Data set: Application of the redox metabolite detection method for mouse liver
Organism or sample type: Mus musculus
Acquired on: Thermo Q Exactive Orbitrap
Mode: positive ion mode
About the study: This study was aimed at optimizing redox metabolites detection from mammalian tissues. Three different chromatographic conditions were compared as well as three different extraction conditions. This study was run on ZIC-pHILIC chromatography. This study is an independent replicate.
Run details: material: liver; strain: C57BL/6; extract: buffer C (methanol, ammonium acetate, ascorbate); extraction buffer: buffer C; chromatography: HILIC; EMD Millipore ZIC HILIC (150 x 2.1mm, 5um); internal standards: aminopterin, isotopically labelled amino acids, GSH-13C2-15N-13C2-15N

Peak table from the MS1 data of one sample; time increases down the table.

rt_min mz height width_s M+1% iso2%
20.52 96.928 1.7e5 39 - -
20.52 676.655 7.1e4 30 - -
20.52 636.637 4.2e4 36 - -
20.52 814.567 3.5e4 27 - -
20.52 662.680 3.0e4 32 - -
20.52 762.635 2.6e4 33 - -
20.55 316.785 2.3e5 33 - -
20.55 452.699 1.1e5 32 - -
20.55 476.744 9.5e4 32 - -
20.55 498.726 7.7e4 44 - -
20.55 454.697 5.8e4 29 - -
20.55 698.637 4.7e4 30 - -
20.55 736.593 4.0e4 35 - -
20.55 838.546 3.5e4 23 - -
20.55 700.635 2.9e4 38 - -
20.55 557.690 2.7e4 20 - -
20.55 580.699 2.5e4 9 - -
20.57 414.744 1.7e5 33 - -
20.57 372.752 1.1e5 35 - -
20.57 180.872 7.1e4 39 - -
20.57 552.656 6.0e4 27 - -
20.57 590.611 4.9e4 27 - -
20.57 554.654 4.1e4 30 - -
20.57 176.867 3.6e4 36 - -
20.57 203.223 2.4e4 9 - -
20.60 370.754 2.2e5 35 - -
20.60 614.655 7.0e4 32 - -
20.60 798.594 4.9e4 32 - -
20.60 714.611 4.0e4 24 42 -
20.60 654.609 3.3e4 21 - -
20.60 418.756 3.0e4 33 - -
20.60 176.869 3.0e4 29 - -
20.60 607.667 2.9e4 27 - -
20.60 874.503 2.9e4 17 - -
20.60 533.677 2.8e4 11 - -
20.60 638.668 2.7e4 12 - -
20.62 576.700 1.0e5 26 - -
20.62 536.683 7.5e4 30 - -
20.62 416.742 7.4e4 33 - -
20.62 516.698 4.7e4 30 - -
20.62 616.653 4.1e4 27 - -
20.62 508.666 4.0e4 29 - -
20.62 640.698 3.7e4 35 - -
20.62 555.657 3.5e4 20 - -
20.62 760.637 3.5e4 33 - -
20.62 752.567 3.5e4 26 - -
20.62 525.690 3.5e4 21 - -
20.62 778.610 2.9e4 30 - -
20.62 852.522 2.5e4 23 - -
20.65 278.829 7.2e4 35 - -
20.65 776.611 4.2e4 21 - -
20.67 514.700 9.1e4 33 - -
20.67 592.609 3.8e4 21 - -
20.67 716.610 3.4e4 27 - -
20.67 562.724 2.9e4 39 - -
20.70 376.788 1.7e5 35 - -
20.70 638.700 7.0e4 33 - -
20.70 378.785 6.3e4 33 - -
20.70 836.547 3.2e4 30 - -
20.70 707.623 2.8e4 32 - -
20.70 510.664 2.6e4 27 - -
20.72 624.724 3.1e4 36 - -
20.72 615.654 2.7e4 18 - -
20.72 754.566 2.4e4 32 - -
